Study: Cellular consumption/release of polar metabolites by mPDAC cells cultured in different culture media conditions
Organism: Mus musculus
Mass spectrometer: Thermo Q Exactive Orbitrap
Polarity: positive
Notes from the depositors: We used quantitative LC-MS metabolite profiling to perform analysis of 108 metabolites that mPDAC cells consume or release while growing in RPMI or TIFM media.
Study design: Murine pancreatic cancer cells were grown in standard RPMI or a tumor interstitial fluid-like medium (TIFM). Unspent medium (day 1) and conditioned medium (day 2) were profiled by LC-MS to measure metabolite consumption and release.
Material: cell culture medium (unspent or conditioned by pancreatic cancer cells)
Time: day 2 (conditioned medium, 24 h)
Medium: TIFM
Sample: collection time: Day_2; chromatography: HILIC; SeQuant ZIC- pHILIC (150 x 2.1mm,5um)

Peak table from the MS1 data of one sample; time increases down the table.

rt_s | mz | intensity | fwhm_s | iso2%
199 | 129.081 | 7.4e4 | 12 | -
199 | 521.514 | 6.2e4 | 46 | -
199 | 842.712 | 5.1e4 | 17 | -
200 | 310.311 | 1.7e5 | 73 | -
200 | 189.149 | 7.2e4 | 17 | -
200 | 570.459 | 5.9e4 | 18 | -
201 | 405.200 | 6.3e4 | 39 | -
201 | 211.170 | 6.0e4 | 18 | -
201 | 389.398 | 5.4e4 | 56 | -
201 | 458.236 | 3.8e4 | 31 | -
202 | 250.989 | 8.3e4 | 22 | -
202 | 246.207 | 4.3e4 | 19 | -
202 | 540.537 | 4.1e4 | 36 | -
202 | 262.125 | 4.0e4 | 8 | -
204 | 262.145 | 1.5e5 | 8 | -
204 | 246.244 | 7.2e4 | 22 | -
204 | 452.396 | 5.3e4 | 40 | -
204 | 364.343 | 4.8e4 | 44 | -
204 | 401.249 | 4.6e4 | 24 | -
205 | 230.176 | 1.3e5 | 10 | -
205 | 186.088 | 7.7e4 | 33 | -
205 | 326.197 | 6.0e4 | 25 | -
205 | 191.165 | 6.0e4 | 23 | -
205 | 171.138 | 5.3e4 | 48 | -
205 | 122.097 | 5.2e4 | 10 | -
205 | 278.249 | 4.9e4 | 24 | -
205 | 292.015 | 4.2e4 | 28 | -
205 | 151.087 | 4.1e4 | 33 | -
206 | 302.197 | 1.2e5 | 8 | -
206 | 290.270 | 9.1e4 | 40 | -
206 | 227.201 | 4.0e4 | 18 | -
207 | 304.301 | 7.2e5 | 60 | -
207 | 90.055 | 3.4e5 | 7 | -
207 | 161.097 | 7.7e4 | 57 | -
208 | 168.124 | 5.5e5 | 8 | -
208 | 151.097 | 5.4e5 | 10 | -
208 | 280.166 | 3.9e5 | 54 | -
208 | 344.244 | 2.8e5 | 8 | -
208 | 104.107 | 2.5e5 | 24 | -
208 | 284.332 | 2.3e5 | 62 | -
208 | 342.264 | 1.6e5 | 7 | -
210 | 141.079 | 8.7e5 | 8 | -
210 | 169.134 | 6.3e5 | 7 | -
210 | 361.187 | 5.6e5 | 6 | -
210 | 310.132 | 5.0e5 | 7 | -
210 | 132.077 | 4.9e5 | 16 | -
210 | 127.087 | 4.6e5 | 8 | -
210 | 241.204 | 4.4e5 | 8 | -
210 | 204.124 | 4.3e5 | 8 | -
210 | 162.113 | 4.2e5 | 42 | -
210 | 216.160 | 4.0e5 | 7 | -
210 | 119.090 | 3.5e5 | 17 | -
210 | 220.150 | 3.3e5 | 6 | -
210 | 78.034 | 3.3e5 | 10 | -
210 | 180.125 | 3.2e5 | 8 | -
210 | 109.124 | 3.1e5 | 8 | -
210 | 306.182 | 3.0e5 | 7 | -
210 | 138.095 | 2.8e5 | 6 | -
210 | 85.066 | 2.7e5 | 6 | -
210 | 274.275 | 2.7e5 | 60 | -
210 | 276.181 | 2.5e5 | 19 | -
210 | 159.566 | 2.4e5 | 8 | -
210 | 205.147 | 2.3e5 | 7 | -
210 | 332.187 | 2.3e5 | 7 | -
210 | 413.109 | 2.2e5 | 10 | -
210 | 647.460 | 2.2e5 | 17 | -
210 | 294.445 | 2.0e5 | 8 | -
210 | 221.040 | 2.0e5 | 7 | -
210 | 144.157 | 1.9e5 | 7 | -
210 | 84.059 | 1.9e5 | 10 | -
210 | 143.082 | 1.8e5 | 56 | -
210 | 314.182 | 1.8e5 | 10 | -
210 | 144.102 | 1.7e5 | 19 | -
210 | 246.171 | 1.7e5 | 13 | -
210 | 638.340 | 1.4e5 | 10 | -
210 | 384.580 | 1.3e5 | 10 | -
210 | 85.211 | 1.1e5 | 11 | -
211 | 79.042 | 8.9e5 | 6 | -
211 | 125.071 | 8.0e5 | 10 | -
211 | 119.061 | 5.4e5 | 6 | -
211 | 159.506 | 5.3e5 | 7 | -
211 | 246.157 | 4.7e5 | 8 | -
211 | 102.093 | 3.8e5 | 6 | -
211 | 283.123 | 3.8e5 | 8 | -
211 | 120.102 | 3.8e5 | 70 | -
211 | 662.508 | 3.5e5 | 10 | -
211 | 460.391 | 3.3e5 | 8 | -
211 | 127.069 | 2.8e5 | 7 | -
211 | 117.447 | 2.8e5 | 6 | -
211 | 350.418 | 2.6e5 | 6 | -
211 | 311.139 | 2.5e5 | 8 | -
211 | 152.071 | 2.4e5 | 7 | -
211 | 216.328 | 2.4e5 | 7 | -
211 | 541.365 | 2.3e5 | 8 | -
211 | 115.618 | 2.2e5 | 6 | -
211 | 469.810 | 2.2e5 | 10 | -
211 | 206.281 | 2.1e5 | 8 | -
211 | 92.482 | 2.1e5 | 7 | -
211 | 89.071 | 2.1e5 | 7 | -
211 | 287.221 | 2.1e5 | 6 | -
211 | 188.445 | 2.1e5 | 7 | -
211 | 173.102 | 2.1e5 | 5 | -
211 | 264.964 | 2.0e5 | 7 | -
211 | 74.236 | 2.0e5 | 7 | -
211 | 232.649 | 2.0e5 | 7 | -
211 | 260.187 | 2.0e5 | 10 | -
211 | 168.776 | 1.9e5 | 7 | -
211 | 85.221 | 1.9e5 | 6 | -
211 | 119.329 | 1.8e5 | 7 | -
211 | 94.786 | 1.8e5 | 7 | -
211 | 301.951 | 1.8e5 | 5 | -
211 | 100.076 | 1.8e5 | 8 | -
211 | 320.607 | 1.7e5 | 6 | -
211 | 197.556 | 1.7e5 | 7 | -
211 | 86.420 | 1.6e5 | 8 | -
211 | 74.852 | 1.6e5 | 7 | -
211 | 72.699 | 1.5e5 | 6 | -
211 | 341.051 | 1.5e5 | 13 | -
211 | 304.371 | 1.5e5 | 11 | -
211 | 107.608 | 1.3e5 | 8 | -
211 | 374.172 | 1.3e5 | 8 | -
211 | 81.207 | 1.2e5 | 6 | -
211 | 99.431 | 1.2e5 | 8 | -
211 | 213.114 | 1.2e5 | 10 | -
212 | 80.050 | 9.1e5 | 6 | -
212 | 638.031 | 4.6e5 | 6 | -
212 | 159.503 | 3.7e5 | 10 | -
212 | 191.111 | 3.0e5 | 7 | -
212 | 424.003 | 2.9e5 | 7 | -
212 | 753.790 | 2.8e5 | 6 | -
212 | 523.459 | 2.6e5 | 7 | -
212 | 865.314 | 2.6e5 | 10 | -
212 | 133.074 | 2.4e5 | 10 | -
212 | 159.446 | 2.3e5 | 8 | -
212 | 194.081 | 2.2e5 | 10 | -
212 | 245.196 | 1.9e5 | 8 | -
212 | 159.563 | 1.9e5 | 8 | -
212 | 136.105 | 1.8e5 | 10 | -
212 | 364.197 | 1.8e5 | 10 | -
212 | 165.626 | 1.8e5 | 6 | -
212 | 250.889 | 1.8e5 | 6 | -
212 | 109.809 | 1.8e5 | 8 | -
212 | 662.520 | 1.7e5 | 10 | -
212 | 96.045 | 1.7e5 | 8 | -
212 | 159.113 | 1.6e5 | 8 | -
212 | 158.611 | 1.5e5 | 7 | -
212 | 162.563 | 1.5e5 | 7 | -
212 | 145.097 | 1.5e5 | 12 | -
212 | 173.116 | 1.4e5 | 11 | -
212 | 73.611 | 1.2e5 | 6 | -
212 | 91.725 | 1.1e5 | 7 | -
212 | 98.828 | 1.1e5 | 8 | -
212 | 206.175 | 1.1e5 | 8 | -
212 | 98.830 | 8.9e4 | 7 | -
213 | 176.038 | 8.6e5 | 8 | -
213 | 123.076 | 5.0e5 | 10 | -
213 | 166.109 | 2.4e5 | 18 | -
213 | 176.113 | 1.9e5 | 6 | -
213 | 129.084 | 1.8e5 | 7 | -
213 | 523.471 | 1.7e5 | 10 | -
214 | 170.093 | 4.6e5 | 10 | -
216 | 229.200 | 1.8e5 | 12 | -
216 | 388.395 | 1.2e5 | 7 | -
216 | 383.219 | 9.8e4 | 12 | -
217 | 416.216 | 1.1e5 | 25 | -
217 | 360.181 | 7.9e4 | 7 | -
217 | 213.124 | 5.3e4 | 68 | -
217 | 681.484 | 4.6e4 | 25 | -
218 | 161.093 | 3.3e5 | 18 | -
218 | 237.912 | 1.8e5 | 10 | -
218 | 183.042 | 1.2e5 | 7 | -
218 | 144.066 | 1.1e5 | 12 | -
218 | 142.087 | 9.3e4 | 12 | -
218 | 796.680 | 8.0e4 | 11 | -
218 | 421.286 | 7.3e4 | 8 | -
218 | 388.343 | 6.7e4 | 17 | -
218 | 354.068 | 5.5e4 | 7 | -
218 | 187.108 | 5.2e4 | 10 | -
218 | 234.222 | 4.7e4 | 11 | -
218 | 199.108 | 4.3e4 | 82 | -
218 | 362.291 | 4.2e4 | 16 | -
219 | 233.915 | 8.4e5 | 11 | 91
219 | 174.105 | 9.2e4 | 11 | -
219 | 200.076 | 6.5e4 | 8 | -
219 | 655.335 | 5.2e4 | 7 | -
219 | 376.343 | 4.3e4 | 27 | -
219 | 214.144 | 4.0e4 | 23 | -
220 | 157.098 | 2.4e5 | 23 | -
220 | 247.108 | 2.1e5 | 11 | -
220 | 105.954 | 1.5e5 | 13 | -
220 | 136.062 | 1.0e5 | 12 | -
220 | 144.976 | 9.4e4 | 5 | -
220 | 520.510 | 6.2e4 | 40 | -
220 | 206.123 | 5.8e4 | 6 | -
220 | 348.312 | 4.7e4 | 22 | -
222 | 281.150 | 9.2e5 | 12 | -
222 | 148.097 | 1.9e5 | 18 | -
222 | 130.087 | 1.5e5 | 16 | -
222 | 228.269 | 5.1e4 | 11 | -
223 | 232.155 | 1.1e5 | 13 | -
